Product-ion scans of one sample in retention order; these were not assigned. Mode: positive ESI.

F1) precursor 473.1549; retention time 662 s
116.9677:15.0
195.0359:76.2
237.0832:100.0
279.0918:11.3
473.1598:16.1

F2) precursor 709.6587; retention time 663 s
59.0629:40.7
700.9536:1.7
709.6577:100.0

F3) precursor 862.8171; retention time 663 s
561.5199:8.3
563.5362:94.2
565.5521:39.3
575.4976:10.1
577.5160:18.8
589.5505:93.0
591.5702:9.8
603.5317:7.6
845.7868:17.0
862.8143:100.0

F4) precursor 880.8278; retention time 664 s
579.5311:100.0
607.5629:63.3
880.8256:84.5

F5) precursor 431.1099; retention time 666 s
116.9680:14.7
195.0358:66.7
237.0826:100.0
431.1087:9.5

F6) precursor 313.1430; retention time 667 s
59.0669:5.0
91.0563:98.5
149.0252:100.0
205.0906:36.1
239.0591:4.1
269.0341:8.6
296.2156:6.0

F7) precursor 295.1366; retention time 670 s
116.9681:52.7
134.9787:5.9
195.0362:94.8
237.0830:100.0
295.1357:4.1

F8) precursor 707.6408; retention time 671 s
59.0627:46.0
369.3522:6.9
569.2482:4.3
707.6476:100.0

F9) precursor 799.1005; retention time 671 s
217.0173:58.2
393.0381:4.3
411.0434:100.0
587.0646:5.6
605.0768:38.1
799.1021:21.5

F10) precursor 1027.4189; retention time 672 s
633.9252:9.9
634.9327:100.0
635.9352:14.9
760.0217:14.6
1027.4232:74.2

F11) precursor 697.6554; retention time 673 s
59.0626:32.7
397.3851:71.2
398.3853:94.0
582.5391:18.6
656.1703:4.6
697.6631:100.0

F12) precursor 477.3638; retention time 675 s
59.0632:67.9
116.9695:8.7
133.0883:6.2
177.1150:7.2
195.0328:35.4
237.0744:4.1
329.1541:4.9
356.8978:10.2
356.9911:5.1
372.9281:10.4
417.0511:13.7
417.1794:16.5
460.2852:26.0
477.3675:100.0

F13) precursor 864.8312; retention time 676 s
563.5347:26.4
565.5504:84.5
577.5181:15.5
579.5336:6.6
591.5664:100.0
593.5781:6.2
605.5436:5.7
806.5686:8.9
847.8034:18.7
864.8270:79.4

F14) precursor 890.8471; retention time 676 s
563.5353:5.8
575.4963:4.6
589.5517:16.9
591.5649:100.0
593.5822:29.9
603.5319:10.5
605.5435:7.3
617.5809:40.0
619.6009:10.3
645.6083:4.9
873.8264:18.8
890.8458:88.2

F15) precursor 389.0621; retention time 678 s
116.9687:28.3
134.9788:4.1
195.0367:100.0
371.0535:19.9
389.0640:7.3

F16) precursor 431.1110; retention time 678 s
116.9690:15.9
195.0356:68.8
237.0830:100.0
431.1092:10.8

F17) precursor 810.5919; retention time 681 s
184.0732:11.0
323.2247:1.1
369.3523:3.0
370.3525:1.4
382.2622:2.5
523.4666:1.2
537.4843:5.2
551.4994:3.2
565.5081:1.1
616.1686:3.0
750.5807:3.4
751.5281:1.5
751.5826:1.6
810.5938:100.0

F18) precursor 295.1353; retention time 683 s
116.9686:54.5
134.9785:6.5
195.0363:96.1
237.0832:100.0
295.1367:4.2

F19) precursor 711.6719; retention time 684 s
59.0626:47.3
195.0346:2.8
287.2690:1.9
369.3546:8.6
370.3575:3.7
445.3603:4.0
627.1133:3.8
711.6761:100.0

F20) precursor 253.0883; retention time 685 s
59.0633:39.3
116.9686:77.3
134.9787:5.7
195.0364:100.0
253.0907:9.3

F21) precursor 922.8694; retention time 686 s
509.4568:1.2
523.4741:4.8
537.4860:6.1
551.5016:2.7
607.5684:5.7
621.5793:17.2
635.5870:3.7
635.6115:1.6
649.6092:22.4
663.6261:12.6
677.6398:9.5
691.6619:2.5
837.6747:2.4
922.8677:100.0

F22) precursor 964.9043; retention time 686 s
59.0632:4.3
565.5355:2.1
577.5164:2.2
578.5140:2.2
604.5536:2.9
662.6179:1.5
663.6100:3.1
665.6532:9.0
690.6318:2.4
691.6550:3.9
879.7196:10.0
947.8905:2.8
947.9166:2.8
964.8996:100.0

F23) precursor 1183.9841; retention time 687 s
429.3708:79.6
445.3637:23.0
503.4233:4.6
1116.8115:3.5
1183.9872:100.0

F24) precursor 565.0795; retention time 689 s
195.0356:24.2
310.9968:4.7
329.0066:11.6
371.0537:100.0
565.0830:9.8

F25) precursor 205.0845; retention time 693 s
63.9311:16.7
85.9483:16.1
122.9411:23.2
127.9563:54.3
128.9534:25.7
128.9626:15.0
146.9101:23.6
159.1209:13.2
163.0240:17.8
163.9699:70.9
169.9662:62.6
170.9657:29.2
186.9932:100.0
187.9790:46.8

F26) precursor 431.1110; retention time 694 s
116.9683:16.0
134.9789:4.0
195.0359:71.9
237.0827:100.0
431.1112:10.9

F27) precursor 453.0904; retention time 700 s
217.0177:28.1
259.0649:100.0
453.0936:31.6

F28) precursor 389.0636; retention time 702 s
116.9684:27.6
195.0360:100.0
371.0526:20.2
389.0639:6.9

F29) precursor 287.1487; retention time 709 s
59.0632:75.1
104.9939:29.0
113.0603:100.0
116.9682:74.1
182.9687:29.6
184.1680:38.4
193.0021:26.6
227.0150:26.1
227.0474:26.1
252.1997:50.7
252.9692:29.0
269.1613:56.9
270.2213:33.0
270.2773:39.0

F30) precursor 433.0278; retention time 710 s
116.9680:7.1
195.0343:20.1
196.0397:6.7
197.0408:5.6
217.0190:13.4
237.0841:8.8
238.0855:6.7
238.9998:100.0
239.0889:17.3
263.0569:6.1
268.9953:4.7
314.9844:10.7
345.0578:4.5
433.0283:41.0

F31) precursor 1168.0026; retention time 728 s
429.3703:100.0
445.3654:32.3
503.4181:4.4
1167.9912:72.9

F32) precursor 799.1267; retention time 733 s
217.0172:56.7
411.0454:100.0
587.0588:4.2
605.0721:28.7

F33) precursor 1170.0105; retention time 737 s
429.3716:43.9
430.3757:18.6
431.3779:3.7
445.3659:9.0
446.3719:4.1
488.4315:2.8
504.4255:2.0
724.6423:1.8
831.7187:1.8
1170.0012:100.0

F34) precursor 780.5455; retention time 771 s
146.9808:1.3
184.0737:2.2
475.3267:1.0
509.4506:1.4
521.4542:1.2
523.4698:0.7
535.4741:1.4
575.5052:2.1
597.4828:9.3
721.4761:12.4
744.4614:2.5
745.6168:5.8
763.6237:1.1
780.5476:100.0

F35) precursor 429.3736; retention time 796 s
59.0626:6.5
116.9676:8.5
163.1116:3.8
165.0911:18.6
195.0359:33.8
205.1215:3.6
235.0682:5.5
268.2617:5.8
268.9500:3.5
310.9984:5.1
329.0065:7.8
371.0551:69.5
383.3291:16.3
429.3713:100.0

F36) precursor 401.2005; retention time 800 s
59.0629:100.0
217.0161:40.2
239.0006:42.9
240.2328:48.2
259.0651:50.8
289.0699:45.6
296.9595:29.7
340.9427:31.8
340.9755:31.8
341.0685:30.0
341.0942:29.2
343.0802:63.8
343.2935:31.9
383.3240:34.7

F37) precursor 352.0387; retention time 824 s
59.0627:4.5
146.8728:18.1
148.8881:28.3
195.0354:4.9
232.9821:100.0
250.9930:26.5
292.0191:6.9
293.0032:67.8
311.0131:15.2
352.0385:20.6

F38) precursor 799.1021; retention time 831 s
217.0174:55.4
411.0450:100.0
587.0590:4.9
605.0736:27.8
799.1006:16.6

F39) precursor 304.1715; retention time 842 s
69.0357:7.8
111.1174:4.5
113.0603:100.0
199.1682:4.3
287.1497:15.5
304.1758:20.4

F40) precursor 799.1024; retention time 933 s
217.0174:58.9
411.0458:100.0
587.0612:6.5
605.0732:31.5
799.1004:19.7

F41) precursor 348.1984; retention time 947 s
104.9934:20.7
113.0600:100.0
183.9890:22.3
195.0370:27.8
201.9994:17.5
237.0812:16.5
238.0891:20.9
262.9815:94.2
263.0176:13.3
276.8982:23.6
294.9060:14.6
313.2723:53.1
331.2839:29.9
348.1996:80.7

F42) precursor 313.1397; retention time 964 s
59.0637:9.3
91.0550:76.1
149.0228:100.0
205.0854:22.4
226.9869:4.9
269.0351:8.3
295.2009:4.7
295.2318:4.7
296.1965:6.6
313.1443:27.7

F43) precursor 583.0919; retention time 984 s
116.9683:9.2
195.0357:100.0
329.0093:4.6
371.0524:88.5
389.0635:40.3
565.0822:17.1

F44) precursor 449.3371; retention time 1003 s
59.0627:100.0
195.0366:14.5
197.0422:6.7
255.0915:7.0
284.9247:4.7
389.0334:4.3
449.3373:95.8

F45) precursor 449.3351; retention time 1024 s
59.0629:100.0
195.0342:10.2
449.3368:95.3

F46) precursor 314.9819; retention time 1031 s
59.0634:10.2
98.9762:14.5
194.8988:9.2
219.0794:12.1
227.0227:8.0
232.9879:19.4
254.9787:12.2
254.9991:8.4
255.9657:10.6
256.9631:32.2
256.9917:8.1
271.0134:7.8
272.9404:7.9
314.9842:100.0

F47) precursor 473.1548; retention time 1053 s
116.9677:15.7
195.0363:80.2
237.0830:100.0
279.0936:10.4
390.9733:9.5
412.9703:6.1
473.1581:20.0

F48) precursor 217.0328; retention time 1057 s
54.9886:4.7
98.9761:100.0
157.0214:5.4
158.0126:86.1
176.0230:5.3

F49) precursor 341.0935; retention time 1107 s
152.0607:4.3
158.9980:3.0
165.0719:3.8
196.9389:3.6
214.9532:12.7
220.9437:4.5
228.0900:3.8
229.0415:4.3
240.9878:3.0
258.9599:4.4
265.0623:3.0
296.9552:10.2
322.9968:4.8
341.0943:100.0

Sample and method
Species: Homo sapiens
Material: fasted plasma
Method: positive mode QTOF
Clinical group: healthy control
Title: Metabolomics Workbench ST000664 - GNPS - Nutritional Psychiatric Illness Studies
